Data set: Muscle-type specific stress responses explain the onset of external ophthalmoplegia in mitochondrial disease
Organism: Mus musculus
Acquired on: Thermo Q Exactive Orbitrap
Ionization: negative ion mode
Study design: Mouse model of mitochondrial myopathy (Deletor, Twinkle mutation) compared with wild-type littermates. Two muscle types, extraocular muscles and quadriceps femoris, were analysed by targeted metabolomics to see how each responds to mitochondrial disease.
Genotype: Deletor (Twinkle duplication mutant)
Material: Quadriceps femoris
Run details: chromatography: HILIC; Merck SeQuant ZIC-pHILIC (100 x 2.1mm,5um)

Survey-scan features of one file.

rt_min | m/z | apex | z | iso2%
10.04 | 636.178 | 4.1e6 | - | -
10.04 | 125.005 | 3.0e6 | - | -
10.04 | 380.092 | 2.2e6 | - | -
10.04 | 150.990 | 1.5e6 | - | -
10.04 | 165.019 | 1.1e6 | - | -
10.04 | 549.116 | 9.0e5 | - | -
10.06 | 61.006 | 7.3e6 | - | -
10.06 | 767.250 | 1.7e6 | 1 | -
10.06 | 56.797 | 3.4e5 | - | -
10.08 | 642.232 | 1.9e6 | 1 | -
10.10 | 255.077 | 6.6e6 | 1 | 6
10.10 | 517.216 | 3.4e6 | 1 | -
10.10 | 131.059 | 1.7e6 | - | -
10.10 | 680.190 | 6.0e5 | - | -
10.10 | 157.124 | 4.1e5 | - | -
10.12 | 392.202 | 7.0e6 | 1 | -
10.12 | 145.062 | 6.1e6 | - | -
10.12 | 779.359 | 2.7e6 | 1 | -
10.12 | 648.287 | 2.5e6 | 1 | -
10.12 | 773.305 | 1.8e6 | - | -
10.12 | 220.094 | 4.8e5 | - | -
10.12 | 262.129 | 3.6e5 | - | -
10.13 | 523.271 | 1.7e6 | - | -
10.13 | 654.342 | 1.6e6 | 1 | -
10.13 | 785.415 | 6.2e5 | - | -
10.15 | 61.006 | 7.6e6 | - | -
10.15 | 293.033 | 5.2e6 | - | -
10.15 | 299.088 | 5.1e6 | 1 | 9
10.15 | 175.025 | 8.8e5 | - | -
10.15 | 555.173 | 7.6e5 | - | -
10.15 | 130.102 | 6.2e5 | - | -
10.15 | 295.030 | 6.0e5 | - | -
10.15 | 686.245 | 5.6e5 | - | -
10.15 | 561.228 | 5.5e5 | - | -
10.15 | 430.158 | 3.6e5 | - | -
10.17 | 112.052 | 7.5e6 | - | -
10.17 | 101.025 | 4.8e5 | - | -
10.19 | 168.018 | 4.5e6 | - | -
10.19 | 230.019 | 2.2e6 | - | -
10.19 | 310.126 | 1.3e6 | - | -
10.19 | 270.077 | 8.6e5 | - | -
10.19 | 669.341 | 8.2e5 | - | -
10.19 | 71.014 | 5.4e5 | - | -
10.19 | 538.270 | 3.2e5 | - | -
10.19 | 103.041 | 2.4e5 | - | -
10.21 | 314.087 | 4.0e6 | 1 | -
10.21 | 431.092 | 2.6e6 | - | -
10.21 | 276.131 | 2.2e6 | - | -
10.21 | 407.201 | 2.1e6 | - | -
10.21 | 128.035 | 1.6e6 | - | -
10.21 | 325.125 | 1.3e6 | - | -
10.21 | 108.013 | 8.4e5 | - | -
10.23 | 152.535 | 3.6e6 | - | -
10.23 | 308.033 | 2.1e6 | - | -
10.23 | 146.059 | 8.2e5 | - | -
10.23 | 179.056 | 6.2e5 | - | -
10.23 | 125.036 | 4.7e5 | - | -
10.25 | 131.046 | 4.9e6 | - | -
10.25 | 127.051 | 3.6e6 | - | -
10.25 | 329.087 | 2.3e6 | - | -
10.25 | 291.131 | 7.1e5 | - | -
10.25 | 145.068 | 6.4e5 | - | -
10.25 | 475.102 | 5.8e5 | - | -
10.25 | 469.047 | 4.7e5 | - | -
10.25 | 145.108 | 4.6e5 | - | -
10.25 | 613.163 | 4.2e5 | - | -
10.27 | 112.052 | 4.8e6 | - | -
10.27 | 59.014 | 2.7e6 | - | -
10.27 | 145.056 | 8.2e5 | - | -
10.27 | 490.102 | 3.8e5 | - | -
10.29 | 183.018 | 5.4e6 | 1 | 10
10.29 | 344.033 | 4.2e6 | 1 | -
10.29 | 116.960 | 3.7e6 | - | -
10.29 | 245.018 | 1.9e6 | - | -
10.29 | 238.984 | 4.9e5 | - | -
10.29 | 282.974 | 4.4e5 | - | -
10.31 | 61.006 | 7.0e6 | - | -
10.31 | 131.001 | 2.1e6 | - | -
10.31 | 60.997 | 1.6e6 | - | -
10.31 | 114.056 | 4.6e5 | - | -
10.31 | 113.036 | 4.1e5 | - | -
10.33 | 61.006 | 7.5e6 | - | -
10.33 | 263.009 | 2.0e6 | - | -
10.33 | 324.094 | 1.1e6 | - | -
10.33 | 145.051 | 1.1e6 | - | -
10.33 | 255.110 | 8.7e5 | - | -
10.33 | 169.002 | 6.9e5 | - | -
10.33 | 188.057 | 5.6e5 | - | -
10.33 | 118.958 | 3.5e5 | - | -
10.33 | 381.989 | 3.4e5 | - | -
10.35 | 139.976 | 3.4e6 | - | -
10.35 | 95.986 | 2.3e6 | - | -
10.35 | 198.906 | 8.7e5 | - | -
10.35 | 154.916 | 3.5e5 | - | -
10.35 | 97.984 | 2.3e5 | - | -
10.37 | 160.950 | 2.5e6 | - | -
10.37 | 161.046 | 9.0e5 | - | -
10.37 | 195.051 | 6.5e5 | - | -
10.37 | 72.970 | 6.1e5 | - | -
10.37 | 80.965 | 5.9e5 | - | -
10.37 | 166.054 | 4.7e5 | - | -
10.41 | 78.959 | 9.7e5 | - | -
10.42 | 115.040 | 2.9e5 | - | -
10.44 | 110.986 | 3.1e6 | - | -
10.44 | 325.056 | 6.0e5 | - | -
10.44 | 244.059 | 5.4e5 | - | -
10.44 | 286.060 | 2.6e5 | - | -
10.46 | 184.002 | 3.8e6 | - | -
10.46 | 128.036 | 2.3e6 | - | -
10.46 | 102.057 | 6.8e5 | - | -
10.48 | 263.055 | 2.9e6 | 1 | -
10.48 | 84.009 | 1.6e6 | - | -
10.48 | 226.097 | 1.0e6 | - | -
10.48 | 410.109 | 1.0e6 | - | -
10.48 | 350.114 | 7.2e5 | - | -
10.48 | 135.066 | 4.3e5 | - | -
10.48 | 91.029 | 4.1e5 | - | -
10.50 | 154.062 | 8.7e5 | - | -
10.50 | 372.153 | 7.9e5 | - | -
10.50 | 181.110 | 7.2e5 | - | -
10.52 | 451.206 | 4.9e6 | 1 | -
10.52 | 489.162 | 6.7e5 | - | -
10.54 | 61.006 | 4.0e6 | - | -
10.54 | 214.049 | 2.6e6 | - | -
10.54 | 60.988 | 2.1e6 | - | -
10.54 | 61.997 | 1.8e6 | - | -
10.54 | 129.056 | 4.1e5 | - | -
10.58 | 61.006 | 7.6e6 | - | -
10.58 | 175.061 | 8.9e5 | - | -
10.58 | 59.985 | 3.3e5 | - | -
10.64 | 560.081 | 7.0e5 | - | -
10.64 | 160.062 | 5.5e5 | - | -
10.66 | 104.036 | 6.3e6 | - | -
10.66 | 132.030 | 3.9e6 | - | -
10.66 | 72.009 | 4.6e5 | - | -
10.68 | 94.981 | 1.7e6 | - | -
10.70 | 121.030 | 9.1e5 | - | -
10.70 | 130.051 | 7.9e5 | - | -
10.70 | 117.020 | 5.5e5 | - | -
10.70 | 115.004 | 2.6e5 | - | -
10.72 | 73.030 | 3.6e5 | - | -
10.73 | 74.025 | 6.3e6 | - | -
10.73 | 169.986 | 7.5e5 | - | -
10.75 | 131.035 | 2.4e6 | - | -
10.75 | 487.100 | 1.6e6 | 1 | -
10.75 | 147.030 | 1.5e6 | - | -
10.75 | 474.147 | 5.4e5 | - | -
10.77 | 191.020 | 2.9e6 | - | -
10.77 | 209.030 | 9.5e5 | - | -
10.77 | 304.044 | 4.3e5 | - | -
10.79 | 161.046 | 3.2e6 | 1 | -
10.79 | 61.044 | 9.7e5 | - | -
10.79 | 216.099 | 6.3e5 | - | -
10.81 | 343.021 | 6.7e5 | - | -
10.81 | 256.070 | 5.8e5 | - | -
10.83 | 174.089 | 7.1e6 | 1 | -
10.83 | 162.957 | 2.5e6 | - | -
10.83 | 252.989 | 1.3e6 | - | -
10.83 | 423.091 | 6.8e5 | - | -
10.83 | 291.013 | 3.2e5 | - | -
10.85 | 131.083 | 2.9e6 | - | -
10.85 | 78.959 | 1.4e6 | - | -
10.85 | 224.024 | 1.0e6 | - | -
10.85 | 310.994 | 7.2e5 | - | -
10.85 | 401.026 | 5.6e5 | - | -
10.85 | 273.002 | 3.5e5 | - | -
10.85 | 103.999 | 1.6e5 | - | -
10.87 | 300.049 | 7.4e5 | - | -
10.91 | 74.994 | 5.5e5 | - | -
10.91 | 101.061 | 3.3e5 | - | -
10.93 | 323.029 | 5.1e6 | 1 | -
10.93 | 221.067 | 6.8e5 | - | -
10.93 | 405.011 | 6.7e5 | - | -
10.93 | 211.002 | 5.4e5 | - | -
10.93 | 571.129 | 4.8e5 | - | -
10.93 | 357.104 | 3.1e5 | - | -
10.95 | 166.029 | 1.9e6 | - | -
10.95 | 179.056 | 9.9e5 | - | -
10.95 | 606.075 | 9.1e5 | - | -
10.95 | 134.047 | 4.1e5 | - | -
10.97 | 341.109 | 3.0e6 | 1 | -
10.97 | 268.086 | 4.8e5 | - | -
10.97 | 143.035 | 4.0e5 | - | -
10.97 | 256.236 | 3.7e5 | - | -
10.99 | 61.031 | 4.9e5 | - | -
10.99 | 115.040 | 4.2e5 | - | -
11.01 | 117.020 | 3.5e6 | - | -
11.01 | 281.088 | 3.5e5 | - | -
11.05 | 154.062 | 7.0e5 | - | -
11.05 | 101.025 | 6.2e5 | - | -
11.05 | 114.056 | 3.2e5 | - | -
11.07 | 73.030 | 1.2e6 | - | -
11.07 | 96.970 | 9.0e5 | - | -
11.07 | 228.028 | 7.4e5 | - | -
11.07 | 243.028 | 4.9e5 | - | -
11.08 | 129.020 | 3.1e6 | - | -
11.08 | 384.996 | 6.4e5 | - | -
11.10 | 495.077 | 5.7e5 | - | -
11.10 | 85.030 | 4.5e5 | - | -
11.12 | 78.959 | 1.6e6 | - | -
11.12 | 103.041 | 4.8e5 | - | -
11.14 | 347.058 | 1.2e6 | - | -
11.14 | 387.020 | 6.4e5 | - | -
11.18 | 267.074 | 4.3e6 | 1 | -
11.18 | 135.031 | 2.1e6 | - | -
11.18 | 426.023 | 8.7e5 | - | -
11.18 | 173.515 | 8.1e5 | - | -
11.18 | 239.034 | 4.3e5 | - | -
11.18 | 211.002 | 4.1e5 | - | -
11.18 | 89.047 | 3.2e5 | - | -
11.20 | 77.235 | 1.6e6 | - | -
11.20 | 138.980 | 7.1e5 | - | -
11.20 | 488.059 | 7.1e5 | - | -
11.20 | 77.234 | 6.1e5 | - | -
11.20 | 133.014 | 5.5e5 | - | -
11.20 | 64.120 | 4.2e5 | - | -
11.20 | 86.762 | 4.0e5 | - | -
11.22 | 459.031 | 4.6e6 | 1 | -
11.22 | 346.871 | 5.7e5 | - | -
11.22 | 114.056 | 3.2e5 | - | -
11.24 | 177.041 | 2.9e5 | - | -
11.26 | 140.012 | 1.8e6 | - | -
11.28 | 231.016 | 4.6e5 | - | -
11.30 | 61.006 | 7.7e6 | - | -
11.32 | 503.162 | 8.8e5 | - | -
11.32 | 421.039 | 4.7e5 | - | -
11.34 | 88.041 | 1.3e6 | - | -
11.34 | 322.045 | 1.1e6 | - | -
11.36 | 445.017 | 4.0e6 | 1 | -
11.36 | 103.004 | 3.1e6 | - | -
11.36 | 145.014 | 2.4e6 | - | -
11.36 | 101.025 | 5.7e5 | - | -
11.36 | 166.054 | 4.9e5 | - | -
11.36 | 333.060 | 3.0e5 | - | -
11.38 | 326.989 | 3.9e6 | - | -
11.38 | 59.014 | 3.0e6 | - | -
11.40 | 542.993 | 1.1e6 | - | -
11.40 | 96.966 | 7.1e5 | - | -
11.42 | 133.014 | 2.0e6 | - | -
11.42 | 424.966 | 1.1e6 | - | -
11.43 | 61.006 | 7.4e6 | - | -
11.43 | 61.006 | 2.7e6 | - | -
11.43 | 209.030 | 2.4e5 | - | -
11.45 | 699.120 | 4.3e5 | - | -
11.45 | 143.108 | 3.4e5 | - | -
11.45 | 640.973 | 2.9e5 | - | -
11.47 | 60.981 | 7.0e6 | - | -
11.47 | 60.989 | 1.3e6 | - | -
11.47 | 140.918 | 2.7e5 | - | -
11.47 | 392.905 | 2.6e5 | - | -
11.49 | 96.973 | 1.2e6 | - | -
11.49 | 158.926 | 1.1e6 | - | -
11.49 | 60.942 | 1.1e6 | - | -
11.49 | 96.995 | 8.6e5 | - | -
11.49 | 194.937 | 7.5e5 | - | -
11.49 | 96.973 | 7.5e5 | - | -
11.49 | 174.947 | 5.3e5 | - | -
11.49 | 176.940 | 4.0e5 | - | -
11.49 | 512.823 | 3.6e5 | - | -
11.51 | 60.997 | 2.1e6 | - | -
11.51 | 601.140 | 7.3e5 | - | -
11.51 | 178.940 | 3.8e5 | - | -
11.53 | 488.878 | 3.5e6 | - | -
11.53 | 196.951 | 1.8e6 | - | -
11.53 | 586.855 | 1.6e6 | - | -
11.53 | 133.008 | 1.3e6 | - | -
11.53 | 96.944 | 7.0e5 | - | -
11.55 | 60.988 | 2.1e6 | - | -
11.55 | 98.974 | 1.4e6 | - | -
11.55 | 132.973 | 1.2e6 | - | -
11.55 | 275.022 | 1.2e6 | - | -
11.55 | 294.928 | 8.3e5 | - | -
11.55 | 195.951 | 4.1e5 | - | -
11.55 | 101.061 | 3.0e5 | - | -
11.57 | 60.981 | 5.2e6 | - | -
11.57 | 230.991 | 3.5e6 | - | -
11.57 | 72.993 | 8.1e5 | - | -
11.59 | 60.998 | 1.4e6 | - | -
11.61 | 61.012 | 6.7e5 | - | -
11.61 | 96.945 | 6.6e5 | - | -
11.61 | 135.066 | 4.4e5 | - | -
11.63 | 96.996 | 7.7e5 | - | -
11.63 | 187.001 | 5.3e5 | - | -
11.63 | 266.968 | 4.4e5 | - | -
11.63 | 189.052 | 3.5e5 | - | -
11.65 | 168.991 | 1.3e6 | - | -
11.65 | 87.009 | 7.6e5 | - | -
11.65 | 212.981 | 4.5e5 | - | -
11.67 | 71.014 | 4.6e6 | - | -
11.67 | 96.973 | 1.0e6 | - | -
11.67 | 91.022 | 4.0e5 | - | -
11.67 | 289.033 | 3.7e5 | - | -
11.67 | 89.002 | 3.2e5 | - | -
11.69 | 91.040 | 7.9e5 | - | -
11.71 | 179.056 | 3.6e6 | - | -
11.73 | 60.981 | 3.0e6 | - | -
11.73 | 512.823 | 3.9e5 | - | -
11.75 | 96.974 | 8.5e5 | - | -
11.77 | 60.980 | 6.6e6 | - | -
11.81 | 129.056 | 4.3e5 | - | -
11.83 | 283.264 | 4.8e5 | - | -
11.85 | 135.030 | 3.3e6 | - | -
11.85 | 207.015 | 1.9e6 | - | -
11.87 | 75.009 | 5.2e5 | - | -
11.87 | 304.992 | 3.9e5 | - | -
11.87 | 114.056 | 3.6e5 | - | -
11.87 | 91.668 | 1.8e5 | - | -
11.91 | 180.522 | 9.1e5 | - | -
11.91 | 136.950 | 5.4e5 | - | -
11.91 | 102.057 | 2.3e5 | - | -
11.93 | 362.051 | 4.9e6 | 1 | -
11.95 | 460.028 | 8.4e5 | - | -
11.97 | 203.104 | 1.5e6 | - | -
11.97 | 157.124 | 4.2e5 | - | -
11.97 | 103.041 | 3.1e5 | - | -
12.01 | 89.047 | 3.3e5 | - | -
12.03 | 59.014 | 2.7e6 | - | -
12.03 | 357.000 | 2.3e5 | - | -
12.09 | 259.022 | 7.5e5 | - | -
12.11 | 60.967 | 3.5e5 | - | -
12.11 | 426.022 | 3.4e5 | - | -
12.11 | 74.025 | 3.4e5 | - | -
12.11 | 71.014 | 3.3e5 | - | -
12.13 | 303.084 | 2.6e6 | - | -
12.13 | 401.061 | 1.5e6 | - | -
12.13 | 151.038 | 6.4e5 | - | -
12.13 | 394.985 | 5.6e5 | - | -
12.13 | 285.073 | 3.5e5 | - | -
12.13 | 390.979 | 3.3e5 | - | -
12.13 | 135.066 | 3.3e5 | - | -
12.15 | 61.007 | 1.2e6 | - | -
12.15 | 611.147 | 5.2e5 | - | -
12.15 | 392.982 | 4.4e5 | - | -
12.15 | 101.025 | 2.5e5 | - | -
12.15 | 306.076 | 1.8e5 | - | -
12.17 | 59.985 | 3.0e5 | - | -
12.19 | 154.062 | 1.1e6 | - | -
12.29 | 118.999 | 2.5e5 | - | -
12.31 | 184.986 | 3.0e5 | - | -
12.33 | 59.014 | 2.4e6 | - | -
12.33 | 165.041 | 6.4e5 | - | -
12.33 | 101.061 | 4.3e5 | - | -
12.35 | 61.006 | 7.6e6 | - | -
12.35 | 89.028 | 4.6e5 | - | -
12.39 | 89.022 | 5.2e5 | - | -
12.39 | 254.982 | 3.5e5 | - | -
12.39 | 135.066 | 3.1e5 | - | -
12.39 | 143.108 | 2.6e5 | - | -
12.41 | 209.030 | 1.3e6 | - | -
12.41 | 74.025 | 2.8e5 | - | -
12.41 | 114.056 | 2.4e5 | - | -
12.45 | 84.009 | 1.8e6 | - | -
12.45 | 89.048 | 3.0e5 | - | -
12.51 | 60.942 | 1.0e6 | - | -
12.55 | 60.988 | 2.0e6 | - | -
12.59 | 60.980 | 8.0e6 | - | -
12.63 | 59.985 | 5.0e5 | - | -
12.63 | 336.016 | 4.8e5 | - | -
12.73 | 91.668 | 2.4e5 | - | -
12.75 | 143.108 | 3.5e5 | - | -
12.76 | 196.923 | 7.5e5 | - | -
12.76 | 98.956 | 5.8e5 | - | -
12.76 | 138.971 | 3.7e5 | - | -
12.78 | 194.928 | 7.6e6 | - | -
12.78 | 129.020 | 1.7e6 | - | -
12.78 | 89.002 | 3.5e5 | - | -
12.80 | 59.985 | 4.2e5 | - | -
12.82 | 173.009 | 4.7e6 | 1 | -
12.86 | 288.987 | 4.5e5 | - | -
12.88 | 85.030 | 6.2e5 | - | -
12.88 | 74.025 | 3.3e5 | - | -
12.90 | 283.264 | 4.3e5 | - | -
12.92 | 59.025 | 5.8e5 | - | -
12.94 | 191.015 | 3.2e5 | - | -
12.96 | 61.006 | 8.2e6 | - | -
12.96 | 462.067 | 1.4e6 | - | -
12.98 | 230.530 | 1.5e6 | - | -
12.98 | 114.056 | 2.4e5 | - | -
13.02 | 59.997 | 4.1e5 | - | -
13.04 | 59.014 | 3.0e6 | - | -
13.06 | 60.010 | 7.6e5 | - | -
13.10 | 60.988 | 1.8e6 | - | -
13.10 | 59.025 | 5.1e5 | - | -
13.10 | 193.024 | 2.4e5 | - | -
13.16 | 60.981 | 6.5e6 | - | -
13.18 | 61.006 | 5.0e6 | - | -
13.18 | 101.025 | 3.1e5 | - | -
13.20 | 61.006 | 5.3e6 | - | -
13.20 | 115.040 | 3.2e5 | - | -
13.22 | 292.923 | 2.9e5 | - | -
13.24 | 60.988 | 1.7e6 | - | -
13.24 | 61.044 | 1.1e6 | - | -
13.26 | 60.021 | 3.5e5 | - | -
13.28 | 117.020 | 3.0e5 | - | -
13.30 | 96.970 | 5.7e6 | - | -
13.30 | 176.936 | 3.3e5 | - | -
13.30 | 114.056 | 2.4e5 | - | -
13.32 | 61.018 | 4.9e5 | - | -
13.32 | 91.669 | 1.8e5 | - | -
13.46 | 96.970 | 6.0e6 | - | -
